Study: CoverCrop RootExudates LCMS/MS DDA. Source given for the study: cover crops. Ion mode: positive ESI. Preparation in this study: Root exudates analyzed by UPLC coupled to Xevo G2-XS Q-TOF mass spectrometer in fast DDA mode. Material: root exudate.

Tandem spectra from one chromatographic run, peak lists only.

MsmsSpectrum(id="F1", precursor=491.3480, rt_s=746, peak_list={65.041: 0.06, 122.950: 0.05, 155.124: 0.03, 171.150: 0.09, 265.178: 1.00, 266.172: 0.05, 266.185: 0.07, 275.143: 0.05, 278.219: 0.04, 373.310: 0.04, 434.250: 0.03, 451.286: 0.06, 451.297: 0.14, 456.191: 0.03})

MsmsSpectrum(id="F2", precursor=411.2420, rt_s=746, peak_list={105.074: 0.51, 109.104: 0.39, 126.976: 0.42, 171.113: 0.33, 175.123: 0.48, 222.137: 0.32, 237.166: 0.40, 255.120: 0.48, 279.277: 0.31, 321.269: 0.47, 325.206: 0.31, 370.311: 1.00, 371.187: 0.38, 371.261: 0.46})

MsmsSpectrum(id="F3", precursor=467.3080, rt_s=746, peak_list={133.087: 0.31, 215.056: 0.29, 259.127: 0.27, 349.338: 0.60, 385.170: 0.62, 425.270: 0.28, 426.290: 0.94, 426.308: 0.49, 427.176: 0.30, 427.216: 1.00, 427.276: 0.40, 427.293: 0.99, 427.310: 0.92, 427.340: 0.65})

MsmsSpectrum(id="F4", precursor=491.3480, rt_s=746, peak_list={154.118: 0.06, 265.179: 1.00, 266.175: 0.09, 266.187: 0.07, 287.979: 0.06, 312.154: 0.07, 355.952: 0.05, 386.176: 0.04, 410.150: 0.09, 419.809: 0.04, 450.289: 0.07, 451.317: 0.41, 463.270: 0.11, 475.008: 0.04})

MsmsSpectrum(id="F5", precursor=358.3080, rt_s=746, peak_list={108.021: 0.48, 116.055: 0.55, 145.101: 0.37, 161.046: 0.48, 175.056: 0.46, 189.073: 0.56, 190.078: 0.37, 191.106: 0.37, 232.182: 0.41, 249.160: 0.63, 270.144: 0.48, 273.173: 0.38, 318.339: 1.00, 323.216: 0.46})

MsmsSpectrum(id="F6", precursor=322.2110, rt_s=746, peak_list={120.044: 0.71, 145.085: 0.44, 184.116: 0.72, 184.986: 0.93, 196.125: 0.64, 197.076: 0.80, 201.128: 0.48, 219.127: 1.00, 235.094: 0.48, 244.075: 0.57, 249.147: 0.39, 265.122: 0.61, 272.159: 0.51, 277.229: 0.46})

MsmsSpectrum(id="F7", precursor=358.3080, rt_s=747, peak_list={88.020: 0.55, 95.088: 0.40, 116.049: 0.57, 116.062: 0.52, 122.053: 0.40, 147.033: 0.39, 150.041: 0.40, 203.097: 1.00, 237.161: 0.49, 258.282: 0.43, 287.185: 0.60, 314.277: 0.90, 330.251: 0.88, 341.096: 0.69})

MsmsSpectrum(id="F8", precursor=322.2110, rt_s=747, peak_list={91.060: 0.96, 103.010: 0.51, 108.997: 0.91, 117.073: 1.00, 135.117: 0.51, 178.061: 0.71, 198.019: 0.65, 219.128: 0.60, 253.118: 0.51, 265.033: 0.78, 279.140: 0.71, 280.127: 0.44, 281.010: 0.62, 282.214: 0.55})

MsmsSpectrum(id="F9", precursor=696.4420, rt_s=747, peak_list={115.082: 0.05, 151.061: 0.18, 247.051: 0.05, 247.156: 0.06, 311.298: 1.00, 312.299: 0.18, 349.948: 0.08, 406.282: 0.05, 475.301: 0.06, 485.334: 0.05, 540.929: 0.05, 549.362: 0.05, 569.465: 0.07, 661.469: 0.05})

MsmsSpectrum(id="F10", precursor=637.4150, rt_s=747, peak_list={261.153: 0.20, 307.199: 0.20, 325.199: 1.00, 326.354: 0.33, 335.217: 0.18, 353.226: 0.14, 466.551: 0.14, 467.301: 0.29, 468.306: 0.19, 477.312: 0.41, 478.311: 0.17, 537.262: 0.21, 609.368: 0.14, 628.918: 0.25})

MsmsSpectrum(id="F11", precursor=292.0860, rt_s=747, peak_list={91.057: 1.00, 116.976: 0.20, 119.087: 0.17, 137.063: 0.11, 165.097: 0.15, 169.107: 0.14, 187.038: 0.16, 201.045: 0.15, 234.129: 0.21, 249.159: 0.12, 251.039: 0.14, 264.093: 0.12, 277.097: 0.43, 278.107: 0.14})

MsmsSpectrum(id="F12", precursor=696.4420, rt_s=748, peak_list={117.098: 0.09, 166.094: 0.07, 181.158: 0.10, 193.092: 0.08, 311.295: 1.00, 312.294: 0.15, 317.702: 0.07, 471.390: 0.08, 493.847: 0.10, 503.329: 0.16, 571.303: 0.12, 599.479: 0.07, 626.188: 0.19, 696.446: 0.11})
